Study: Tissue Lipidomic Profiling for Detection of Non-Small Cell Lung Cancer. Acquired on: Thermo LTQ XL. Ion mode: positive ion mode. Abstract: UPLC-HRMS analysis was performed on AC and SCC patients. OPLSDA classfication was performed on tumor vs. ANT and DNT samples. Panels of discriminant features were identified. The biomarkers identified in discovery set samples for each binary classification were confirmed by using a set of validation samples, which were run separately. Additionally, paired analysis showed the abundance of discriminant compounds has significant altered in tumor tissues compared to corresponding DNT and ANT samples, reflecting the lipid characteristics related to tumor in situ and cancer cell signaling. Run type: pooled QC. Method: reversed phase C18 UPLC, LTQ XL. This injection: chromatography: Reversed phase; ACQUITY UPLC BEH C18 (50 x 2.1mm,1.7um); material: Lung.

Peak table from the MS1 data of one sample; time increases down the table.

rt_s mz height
517 880.5870 8.2e4
517 172.1325 1.8e4
518 794.6305 3.9e4
518 192.1495 1.3e4
518 60.0565 9.6e3
518 198.9342 6.9e3
519 198.9828 3.9e4
519 769.5608 3.0e4
519 742.5974 1.6e4
519 790.5696 1.4e4
519 54.0070 1.4e4
519 198.6535 9.9e3
519 65.3422 7.9e3
520 793.5744 9.7e4
520 769.5513 1.4e4
520 53.5029 1.0e4
520 603.4852 9.7e3
520 768.6226 4.1e4
520 273.5077 3.9e4
520 837.6160 3.9e4
520 568.5632 3.8e4
520 429.5575 2.8e4
520 79.0745 2.2e4
520 116.1426 2.2e4
520 768.6380 1.7e4
520 225.1478 1.7e4
520 241.6275 1.7e4
520 167.0120 1.5e4
520 68.7282 1.2e4
521 198.9856 3.7e4
521 794.6505 2.5e4
521 822.6237 1.6e4
521 495.2271 1.5e4
521 197.0419 1.3e4
522 122.1248 2.4e4
522 1342.9243 1.9e4
522 283.6590 1.0e4
523 82.5094 9.5e4
523 766.5352 6.5e4
523 966.4989 2.8e4
523 618.5609 1.9e4
523 315.5944 1.7e4
523 62.0593 1.2e4
523 190.9130 1.2e4
523 82.6206 1.2e4
524 75.7213 8.1e4
524 607.3787 2.3e4
524 551.3111 1.6e4
524 60.4067 1.1e4
524 74.0592 1.0e4
526 60.0629 4.1e4
526 174.1593 3.0e4
526 680.4573 1.8e4
526 495.2438 1.3e4
527 820.6173 9.3e4
527 768.5675 2.5e4
527 680.5106 2.0e4
527 54.0083 1.3e4
527 54.0032 1.2e4
527 53.9965 9.9e3
527 197.1226 6.4e4
527 683.4868 3.5e4
527 551.3025 2.3e4
527 65.3428 6.7e3
528 814.5572 2.4e4
528 54.0026 1.4e4
529 198.9865 3.8e4
529 764.5726 1.1e4
529 1142.3721 1.0e4
529 795.9437 9.3e3
529 69.6407 8.4e3
530 719.5752 1.0e5
530 861.6167 1.9e4
530 704.5563 1.2e4
530 60.4050 9.8e3
531 799.6007 3.9e4
531 198.9888 3.7e4
531 186.0431 1.6e4
531 768.5459 1.6e4
531 280.2626 1.0e4
532 766.5710 3.0e4
532 860.6149 1.8e4
532 837.5999 1.5e4
533 85.8439 7.0e4
533 197.1250 6.3e4
533 724.4962 4.8e4
533 724.5628 3.5e4
533 725.5564 2.3e4
533 810.6268 2.1e4
533 1229.7050 1.6e4
533 197.2031 1.3e4
533 238.0937 1.3e4
533 755.5778 9.2e3
534 720.5783 2.2e4
534 242.1744 1.6e4
534 198.9939 1.6e4
534 280.1618 1.3e4
534 798.5969 7.8e4
534 197.1192 4.7e4
534 429.5535 3.0e4
534 495.2346 1.7e4
534 181.1337 1.6e4
534 168.1224 1.1e4
534 297.2608 7.7e3
535 92.7346 5.2e4
535 90.1793 2.3e4
535 1448.0430 2.3e4
535 241.6250 1.5e4
535 124.0385 1.5e4
535 190.9144 1.3e4
535 53.5087 1.2e4
535 60.4067 1.0e4
535 1111.7465 9.6e3
535 78.8994 9.4e3
536 123.0544 1.8e4
536 315.5912 1.3e4
537 54.0099 8.6e3
538 658.5371 3.7e4
538 724.4842 2.4e4
538 706.5130 1.7e4
538 1142.3913 9.3e3
539 90.0540 1.9e4
539 103.0939 1.5e4
540 780.5861 5.5e4
540 813.6070 2.9e4
540 227.1634 2.0e4
540 1474.0566 1.9e4
540 724.5773 1.8e4
540 130.1582 1.5e4
540 53.5102 1.2e4
541 966.5177 2.0e4
541 618.5719 1.3e4
541 68.7294 1.1e4
541 1229.7331 1.6e4
541 732.5295 1.3e4
542 768.5504 7.8e4
542 391.2824 7.2e4
542 197.1263 5.9e4
542 790.5462 3.1e4
542 862.6289 2.2e4
542 60.4080 1.1e4
542 197.2078 1.1e4
542 338.3407 1.1e4
542 54.0117 7.7e3
543 83.5063 8.7e4
543 674.5098 2.6e4
543 174.1270 1.8e4
543 197.0475 1.3e4
544 794.5774 1.1e4
544 755.3252 9.4e3
545 838.6184 3.6e4
545 863.6334 1.6e4
546 754.5338 5.5e4
546 283.6588 9.7e3
546 188.1273 9.4e3
546 283.9506 8.9e3
547 61.0640 1.1e5
547 385.3486 3.2e4
547 769.5629 1.8e4
547 770.6325 1.1e4
547 54.0221 7.6e3
548 776.5556 9.3e4
548 608.5223 2.3e4
548 966.5004 1.4e4
548 280.2628 1.4e4
548 315.5991 9.2e3
549 85.6240 7.2e4
549 792.5879 5.2e4
549 82.8448 3.4e4
549 132.1011 2.2e4
549 116.1425 1.9e4
549 237.0938 9.3e3
549 104.1061 6.6e3
550 538.4948 2.5e4
550 632.5218 9.1e3
551 706.5722 1.1e4
551 184.0725 9.9e3
551 730.5370 9.8e3
552 88.0749 3.7e4
552 719.6032 3.1e4
552 174.1593 2.1e4
552 218.1379 1.2e4
552 716.5558 1.2e4
552 767.5746 1.1e4
552 818.6058 9.0e3
552 576.4722 8.8e3
552 280.1614 8.2e3
552 88.4387 4.4e3
553 583.5742 1.0e5
553 538.4996 4.7e4
553 538.5490 1.9e4
553 79.9890 8.9e3
554 538.5371 4.9e4
554 90.0905 3.2e4
554 429.4026 1.3e4
554 197.2065 8.9e3
555 1076.0283 1.0e5
555 560.4977 6.1e4
555 906.6026 3.5e4
555 998.2849 3.4e4
555 118.0855 2.8e4
555 250.9550 1.2e4
555 54.0119 7.5e3
556 539.5064 1.7e4
556 57.8349 1.7e4
556 190.9221 8.5e3
556 78.9017 7.3e3
557 704.5554 4.5e4
557 1098.0095 2.9e4
557 1001.2844 1.9e4
557 122.1250 1.5e4
557 502.4899 9.8e3
557 60.4091 6.4e3
557 311.0124 3.2e4
557 116.1426 2.0e4
557 796.6201 1.6e4
557 212.1486 1.0e4
557 315.6052 1.0e4
557 238.0941 1.0e4
557 134.6310 9.6e3
557 267.9814 7.9e3
557 170.0657 6.9e3
558 781.5891 1.7e4
558 778.5610 1.2e4
559 720.6076 1.3e4
560 750.5956 1.1e4
561 752.5551 7.8e4
562 726.5414 1.0e5
562 780.5878 4.6e4
562 735.4869 2.7e4
562 782.6035 2.2e4
563 734.4371 4.2e4
563 735.5313 3.9e4
563 756.5482 3.8e4
563 734.4246 3.7e4
563 734.7408 3.6e4
563 734.4436 3.5e4
563 736.5486 3.0e4
564 197.1265 9.9e4
564 198.9864 7.8e4
564 734.7069 4.0e4
564 734.7158 3.2e4
564 183.8951 3.1e4
564 85.0833 2.4e4
564 762.5399 2.0e4
564 273.5077 6.5e4
564 732.6149 5.1e4
564 735.4985 3.4e4
564 53.5079 1.2e4
565 1469.1284 8.1e4
565 429.5942 4.8e4
565 966.5818 3.8e4
565 315.6206 2.4e4
565 283.6588 2.2e4
566 198.9915 8.3e4
566 183.6443 7.7e4
566 174.1268 2.8e4
566 54.0336 1.1e4
567 734.6612 7.3e4
567 734.4806 6.3e4
568 1468.1269 7.6e4
568 734.4887 5.4e4
568 198.9972 2.6e4
569 734.5119 1.1e5
569 734.6207 1.0e5
569 734.6349 1.0e5
569 701.5284 6.6e4
569 738.5778 5.2e4
569 735.5143 4.6e4
569 734.6750 4.6e4
569 1496.1499 2.4e4
569 197.0478 2.1e4
569 190.9313 1.9e4
569 283.8533 1.9e4
570 734.4728 7.1e4
570 734.6858 4.8e4
570 734.7193 3.7e4
570 198.9798 2.3e4
570 1142.3880 1.9e4
570 54.0280 1.4e4
570 79.0746 2.5e4
570 54.0206 1.8e4
571 198.9820 5.7e4
571 241.6431 2.8e4
571 634.5381 2.5e4
571 68.7353 2.1e4
572 429.5855 5.8e4
572 315.6149 3.4e4
572 54.0141 3.2e4
572 197.2122 3.1e4
572 60.4115 2.1e4
572 738.5903 1.6e4
573 814.5553 6.9e4
573 1494.1423 6.0e4
573 966.5622 4.1e4
573 564.5321 3.4e4
573 70.7898 2.5e4
573 795.9380 2.3e4
574 618.6149 3.1e4
574 53.5130 2.2e4
574 88.4388 1.5e4
575 198.9870 7.6e4
575 734.5191 7.4e4
575 760.5324 6.9e4
575 736.5973 5.9e4
575 66.1383 1.8e4
576 761.5547 8.6e4
576 81.2902 2.4e4
576 59.0484 1.8e4
576 760.5087 4.3e4
577 190.1482 4.8e4
578 792.5499 8.7e4
578 838.6184 4.1e4
579 1229.8325 3.4e4
579 810.5551 3.4e4
579 283.6589 1.5e4
580 760.5177 5.9e4
580 810.6369 4.3e4
580 760.4859 3.9e4
580 760.4591 3.4e4
580 190.3991 2.2e4
580 53.9981 1.4e4
581 760.6502 7.7e4
581 58.6210 2.7e4
581 54.0092 2.5e4
581 54.0040 2.3e4
581 524.5393 2.3e4
582 273.5077 6.9e4
582 429.5768 5.2e4
582 771.6049 3.3e4
582 761.5436 2.8e4
582 69.6407 1.7e4
583 760.5223 5.0e4
583 768.5497 4.0e4
583 815.5581 3.7e4
584 760.6611 3.8e4
584 706.5724 3.3e4
584 197.0481 2.5e4
584 202.6523 1.7e4
584 283.8534 1.5e4
585 810.5682 6.1e4
585 810.6435 4.4e4
585 70.9394 4.4e4
585 760.6744 3.8e4
585 776.5403 3.2e4
585 782.5646 3.2e4
585 54.0028 2.5e4
586 770.6020 8.8e4
586 794.5665 5.5e4
586 1229.7650 3.0e4
586 65.3434 1.2e4
587 761.5662 6.0e4
588 198.9911 6.3e4
588 786.5475 2.1e4
589 429.5983 3.7e4
589 197.0450 1.8e4
589 199.0005 1.7e4
589 54.0093 1.3e4
589 786.6286 7.3e4
589 796.6186 6.1e4
589 702.5412 3.5e4
589 241.6504 1.9e4
589 68.7374 1.5e4
590 758.6228 9.2e4
590 752.5449 2.3e4
590 732.5869 2.1e4
591 734.5438 1.7e4
591 524.5395 1.2e4
591 53.5105 8.8e3
592 780.5716 1.7e4
592 218.1380 1.6e4
592 701.5284 1.4e4
592 863.6326 1.4e4
593 782.6025 6.0e4
593 90.0905 2.3e4
593 186.0428 1.6e4
593 283.5616 9.3e3
594 168.1222 1.5e4
595 311.0121 3.6e4
595 734.5976 2.1e4
595 932.6180 1.7e4
595 280.2627 1.6e4
595 756.5878 1.6e4
595 1229.7456 1.5e4
595 283.9506 1.0e4
595 634.5371 1.0e4
595 582.5901 8.8e3
595 83.0796 8.1e3
596 818.6023 3.5e4
596 338.3401 1.5e4
596 116.1425 3.3e4
596 538.5167 2.4e4
596 298.2729 2.1e4
596 724.5255 2.0e4
596 862.6300 2.0e4
596 123.0545 1.7e4
596 753.5602 1.2e4
596 54.0077 8.0e3
597 776.5562 3.4e4
597 746.5660 3.4e4
